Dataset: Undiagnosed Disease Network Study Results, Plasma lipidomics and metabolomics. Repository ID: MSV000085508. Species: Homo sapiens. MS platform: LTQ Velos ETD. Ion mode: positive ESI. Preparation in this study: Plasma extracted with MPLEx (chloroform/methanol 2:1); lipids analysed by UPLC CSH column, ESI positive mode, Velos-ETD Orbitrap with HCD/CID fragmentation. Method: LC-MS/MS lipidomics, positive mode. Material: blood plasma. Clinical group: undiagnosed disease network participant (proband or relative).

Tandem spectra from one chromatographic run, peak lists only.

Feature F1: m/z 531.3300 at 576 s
Product m/z   Intensity
    211.129           2
    253.111           2
    255.189           2
    269.187           3
    279.251           2
    299.355           2
    309.147           2
    329.313           2
    341.213           3
    343.033           2
    345.138           3
    369.272           2
    383.189           2
    387.335           2
    399.288           3
    401.284           9
    443.281           7
    455.287           3
    470.684           4
    471.357           9
    473.141           7
    485.392           4
    487.337           3
    495.427          10
    496.420           5
    513.375          43
    514.300          13
    531.328         100

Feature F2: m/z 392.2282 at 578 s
Product m/z   Intensity
     97.097          19
     99.087          22
    113.029          29
    114.868          18
    123.159          22
    125.140           9
    127.124          13
    141.166           8
    149.056          18
    150.091           8
    157.134          25
    167.044           9
    169.205           9
    251.918           7
    262.135          13
    279.264          17
    280.176          23
    329.299          10
    332.220          16
    333.382           9
    334.365          10
    337.015          18
    341.214           9
    346.252           9
    357.291          31
    373.353          10
    374.317         100
    375.180          93

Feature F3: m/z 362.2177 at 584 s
Product m/z   Intensity
     99.114          13
    113.141          12
    115.098           8
    121.029           2
    123.095           6
    125.094           3
    153.191           2
    157.076          10
    181.148           3
    191.226           2
    215.180           4
    227.248           3
    235.164           3
    259.221           2
    271.289           4
    287.273           4
    291.813           3
    295.246           3
    299.308           3
    302.215           7
    305.266           5
    317.258           3
    326.384           4
    327.242          10
    343.666           9
    344.339          26
    345.199          88
    362.222         100

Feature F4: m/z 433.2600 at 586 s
Product m/z   Intensity
    165.157           5
    171.093           5
    279.269           3
    283.355           7
    289.209           3
    303.117           6
    313.277           3
    319.053           7
    321.072           8
    331.283           3
    333.261           4
    345.320           7
    361.265           3
    369.339           3
    371.353           3
    373.305          12
    375.230          10
    377.145           4
    387.382           7
    389.197           4
    391.334           4
    397.373           9
    398.240          10
    405.400           3
    414.489          12
    415.328         100
    416.229          61
    424.887           3

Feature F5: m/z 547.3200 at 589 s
Product m/z   Intensity
    309.254           7
    321.239           4
    359.214           4
    361.227           4
    375.119           4
    389.273           4
    401.194           4
    403.239           5
    415.243           4
    416.190           4
    417.217          22
    431.254           4
    433.387           8
    447.374           4
    459.377          14
    470.537           5
    471.525           8
    487.219          38
    488.326           8
    489.299          18
    501.396           7
    503.279          12
    510.363           4
    511.362          14
    512.340          15
    528.482          21
    529.391         100
    530.279          45

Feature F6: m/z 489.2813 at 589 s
Product m/z   Intensity
    137.095           4
    251.238           4
    255.126           4
    269.102           5
    271.205           4
    283.139           7
    297.174           4
    317.159           9
    329.147           5
    341.264           5
    357.237           4
    359.146           9
    375.215           8
    389.387           7
    401.194          25
    415.278           7
    429.232          21
    431.292          35
    433.198           6
    445.360          15
    447.418           6
    453.233          11
    454.402          12
    461.430           8
    470.654          15
    471.345         100
    472.244          34
    480.878          47

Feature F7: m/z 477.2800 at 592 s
Product m/z   Intensity
    123.155           4
    249.197           3
    305.237           4
    329.362           3
    335.284           3
    346.392           4
    347.280           8
    349.322           3
    361.252           3
    363.339           4
    375.329           4
    377.183           6
    389.283           7
    403.205           5
    415.451           4
    417.277          16
    418.219           3
    419.228           8
    423.511           3
    431.473           8
    433.280           5
    435.156           3
    441.384          25
    442.328           4
    458.395          11
    459.375         100
    460.273          32
    468.808           4

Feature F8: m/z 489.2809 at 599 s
Product m/z   Intensity
    211.089           4
    255.174           5
    269.135           4
    271.134           4
    283.125           5
    327.166           4
    357.185           6
    359.199          10
    385.173           4
    387.290           4
    397.361           5
    401.095          35
    412.348           5
    413.334           5
    415.398           7
    427.384           4
    428.727           6
    429.346          17
    431.325          17
    443.365           7
    445.444           7
    453.404          15
    454.390           8
    470.438          11
    471.344         100
    472.263          34
    480.730          46
    481.374           9

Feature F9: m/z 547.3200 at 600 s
Product m/z   Intensity
    245.199           4
    279.167           4
    305.312           5
    309.263           4
    319.005           6
    345.129           4
    357.276           5
    371.205           4
    373.212           4
    389.409           4
    401.305           4
    415.288           4
    417.294          24
    447.256           5
    459.427          15
    483.366           5
    485.313           5
    487.371          28
    488.456           7
    489.406          21
    501.333           7
    503.214           8
    511.439          16
    512.305          13
    528.623          24
    529.454         100
    530.408          47
    538.743          10

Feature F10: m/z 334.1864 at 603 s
Product m/z   Intensity
     97.120          36
     99.133          18
    101.135          29
    109.147          11
    113.118          32
    123.106          11
    127.094           8
    131.140          10
    141.096          13
    155.202           7
    157.086          14
    167.152          25
    169.092          27
    183.188           6
    204.226          14
    215.122           8
    220.273           7
    241.139          10
    243.239          10
    247.096           7
    257.160          13
    274.252          15
    288.156          12
    292.225          11
    298.249           7
    299.246          26
    316.197          75
    317.156         100

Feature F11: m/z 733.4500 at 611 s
Product m/z   Intensity
    417.256          28
    459.351          18
    479.009          16
    489.248          30
    503.131          16
    545.316          30
    547.310          15
    561.343          30
    603.436          85
    615.575          24
    617.478          18
    635.482          62
    645.314          33
    657.431          18
    659.370          26
    660.465          22
    671.269          19
    673.341          90
    674.152          18
    675.413          52
    688.301          30
    689.392          32
    697.736          16
    698.568          47
    714.853          16
    715.621          98
    716.594         100
    724.871          35

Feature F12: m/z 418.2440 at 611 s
Product m/z   Intensity
     95.065           1
     95.085           3
     97.065           2
     99.045           2
    109.101           3
    122.105           2
    123.080           4
    123.117           2
    148.089           1
    192.798           1
    263.902           2
    302.135           1
    302.243           3
    331.197           1
    335.830           2
    360.839         100
    361.231           1
    363.143           1
    378.119           1
    401.313           3
    414.170           1

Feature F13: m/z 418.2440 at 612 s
Product m/z   Intensity
    123.090           7
    127.167           5
    137.151           4
    195.085           4
    235.137           5
    275.188           5
    277.200           6
    291.327           6
    299.244           4
    302.200           9
    303.310           5
    305.336           4
    307.144           4
    319.204           6
    321.312           5
    331.298          11
    342.170           4
    345.254           5
    359.162          17
    361.094          15
    363.164          19
    373.290           8
    375.174           7
    377.310           5
    383.304          10
    384.269           7
    401.212         100
    402.202          30

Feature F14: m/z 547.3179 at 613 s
Product m/z   Intensity
    273.277           5
    301.260           5
    303.114           4
    309.284           6
    321.361           5
    357.242           5
    361.304           6
    384.949           5
    389.271           5
    399.339           5
    417.269          23
    433.297          11
    447.353          12
    449.128           6
    453.365           5
    459.335          15
    471.336           6
    485.442           7
    487.281          30
    488.475           7
    489.369          14
    501.371           9
    503.394           9
    511.514          21
    512.347          10
    528.660          33
    529.479         100
    530.335          49

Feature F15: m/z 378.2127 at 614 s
Product m/z   Intensity
     85.098           7
     97.020          39
    101.061          19
    113.135          22
    115.069          46
    123.075          28
    131.082           7
    139.154          14
    141.073          27
    142.165          14
    155.184          13
    157.103          32
    159.062          11
    171.203          11
    191.153           8
    214.917           7
    220.171           8
    229.027           7
    231.175          12
    248.193          26
    291.260           5
    301.014           6
    315.335           8
    318.166          28
    321.275           5
    343.061          20
    360.274         100
    361.260          69

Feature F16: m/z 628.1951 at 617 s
Product m/z   Intensity
    195.127           5
    207.105          10
    223.023          54
    241.161           7
    253.160           4
    311.160           9
    325.162           4
    355.161           7
    371.094          96
    381.091           4
    388.951           9
    437.332           5
    445.264          41
    497.273           7
    498.514           4
    523.592           5
    540.427           7
    568.284           7
    569.523           6
    570.394           7
    575.538           4
    592.137           6
    593.249          63
    609.273          11
    610.455          38
    611.554         100
    619.207           4
    619.973           6

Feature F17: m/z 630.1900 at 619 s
Product m/z   Intensity
    209.040           8
    223.155          29
    224.127          12
    225.012          16
    325.255           9
    357.144          10
    371.079          47
    372.073          24
    373.178          49
    383.286           8
    424.369          12
    441.386           9
    447.168          23
    499.285          13
    500.383          10
    541.279          15
    553.455          11
    569.305          11
    570.379          15
    571.330          10
    572.366          12
    586.415          11
    594.566          19
    595.371          64
    611.689          30
    612.686         100
    613.440          82
    621.140           9

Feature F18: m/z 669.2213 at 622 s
Product m/z   Intensity
    114.128         100
    123.042          39
    137.058          33
    165.052          17
    181.083          32
    184.074          19
    193.084          28
    195.099          32
    209.079          28
    223.094          25
    237.110          37
    251.124          17
    267.120          19
    283.264          59
    295.151          26
    311.293          57
    312.298          20
    325.142          55
    360.838          17
    369.129          18
    387.143          35
    436.034          70
    463.269          30
    507.782          23
    525.792          28
    550.792          24
    609.809          18
    651.389          40

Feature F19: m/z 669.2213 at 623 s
Product m/z   Intensity
    283.280           5
    295.166           4
    296.283           5
    309.229           5
    311.266           7
    325.282           5
    353.197           6
    354.416           6
    365.270           5
    379.218           4
    409.195           7
    423.331           5
    425.317           4
    436.059          44
    437.350           5
    463.341           5
    467.228           4
    469.352           6
    481.325           5
    539.414          20
    550.784           8
    581.363           8
    595.476           7
    609.480          15
    610.836          13
    611.585          22
    651.453         100
    652.540           7

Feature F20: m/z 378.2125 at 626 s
Product m/z   Intensity
     85.090           9
     95.095          16
     99.125          52
    109.110           7
    111.108          21
    113.091          23
    117.123           6
    131.073          11
    139.095          10
    141.116          23
    142.119          11
    157.143          36
    159.121          12
    169.051           8
    193.193           7
    231.235           6
    248.067          26
    287.109           6
    297.015           7
    311.085           6
    318.224           8
    325.111           7
    332.309          10
    336.255          10
    342.192          10
    343.257          32
    360.144         100
    361.215          60

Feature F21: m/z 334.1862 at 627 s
Product m/z   Intensity
     97.134          39
    101.111          32
    109.096          34
    111.038          24
    113.069          30
    115.086          23
    123.095          13
    125.081          12
    139.096          10
    141.110           9
    149.049          14
    157.110          21
    166.962          19
    169.156          25
    171.063          40
    203.995          26
    215.064          17
    220.099          15
    221.926           8
    229.216          11
    257.088          13
    260.200          12
    267.254           9
    274.227          28
    299.217          31
    306.185          12
    316.152          62
    317.120         100

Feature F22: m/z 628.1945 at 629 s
Product m/z   Intensity
    223.020          15
    267.183           9
    311.347           8
    323.300           6
    371.148          25
    381.288          11
    397.334           6
    411.362           6
    415.353          16
    445.145          12
    453.376           8
    467.345           7
    497.323          10
    498.412          13
    539.362          11
    551.392          12
    567.713          17
    568.576          15
    569.509          11
    570.365           9
    583.477           6
    592.740           6
    593.422          48
    609.457          16
    610.557          57
    611.495         100
    619.156          14
    620.145           9

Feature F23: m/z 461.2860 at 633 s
Product m/z   Intensity
    141.053           7
    155.198           5
    255.013           9
    275.057           4
    289.181           8
    290.991           5
    303.226           9
    307.274           6
    313.236           4
    329.164           7
    331.198           6
    361.349           5
    367.228           4
    373.273           7
    387.222           8
    398.280           5
    399.349           4
    401.229          17
    402.278           4
    403.316           7
    405.315          11
    415.289           5
    419.310           5
    425.345          18
    426.250           8
    442.419           7
    443.377         100
    444.342          38

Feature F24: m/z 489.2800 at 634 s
Product m/z   Intensity
    222.187           7
    223.108           8
    225.154           5
    289.205           5
    327.289           4
    347.343           5
    357.418           5
    359.274           8
    361.246           6
    373.233           4
    377.216           6
    401.049          26
    413.299           6
    415.245           5
    427.335           6
    428.443           8
    429.312          17
    431.314          24
    443.399          10
    445.005          10
    447.384           5
    453.386          11
    454.357          13
    456.521          10
    457.505          10
    471.290         100
    472.284          49
    480.804          63

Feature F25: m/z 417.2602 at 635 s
Product m/z   Intensity
     97.077           6
     99.106          11
    111.060           8
    115.039           6
    123.121           6
    139.103           5
    141.129           4
    153.153           5
    157.201          12
    165.141           4
    169.055           5
    245.308           4
    288.062           4
    341.185          13
    343.217           5
    355.154           4
    358.174           7
    361.090           7
    362.262          12
    367.134           5
    371.263           4
    372.230           6
    373.177           5
    382.421           8
    383.159          39
    399.281           7
    400.416          44
    401.219         100

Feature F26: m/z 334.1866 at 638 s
Product m/z   Intensity
     99.111          12
    101.052          23
    109.114          10
    111.079          15
    113.105          12
    115.142          13
    124.982           4
    131.022           5
    137.104           4
    141.108           5
    149.104          20
    155.085           6
    157.015          14
    167.062          12
    169.099          21
    171.136          26
    173.172           5
    187.108          12
    204.160           8
    210.263           5
    215.189          10
    238.273           8
    264.161           5
    274.276          11
    289.283           4
    299.199          13
    316.234          41
    317.167         100

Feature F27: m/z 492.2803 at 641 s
Product m/z   Intensity
    109.069           8
    113.035          18
    115.129           6
    123.014          21
    124.940          16
    131.063           7
    139.037           7
    141.174           7
    157.060          14
    248.199           7
    344.934           7
    360.329           6
    362.210          34
    379.374           6
    404.306           7
    415.298           8
    417.330           9
    431.701           6
    432.337          29
    433.327          11
    434.398           7
    448.257           8
    456.301          19
    457.257          26
    473.539          30
    474.415         100
    475.237          73
    483.712          19

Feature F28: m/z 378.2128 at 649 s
Product m/z   Intensity
     83.108          11
     85.086           9
     93.132           9
     97.058          50
     99.089          59
    101.118          29
    109.119          18
    111.113          26
    113.065          41
    115.085          47
    123.155          31
    129.127           9
    137.088          14
    139.064          18
    141.094          35
    142.122           9
    157.130          51
    171.177          16
    172.814           9
    196.235           9
    231.116          16
    248.178          35
    318.195          24
    319.218          12
    334.191          11
    343.222          18
    360.317         100
    361.165          99

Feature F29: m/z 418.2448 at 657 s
Product m/z   Intensity
     95.085           4
     99.044           4
    109.101           6
    118.098           3
    123.080           4
    285.314           3
    335.831           4
    360.839         100
    361.847           3

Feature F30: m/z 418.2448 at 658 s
Product m/z   Intensity
    123.117           8
    195.211           8
    225.024           4
    235.088           4
    275.130          10
    279.274           6
    289.093           7
    293.277           7
    299.264           6
    304.921           6
    307.259           5
    319.162           5
    321.319           5
    331.207          11
    335.249           4
    342.263           6
    345.262           5
    357.196           6
    359.192          19
    361.172          11
    363.184          15
    373.368           6
    375.135           7
    377.255           4
    383.237          11
    384.182           9
    401.203         100
    402.272          30
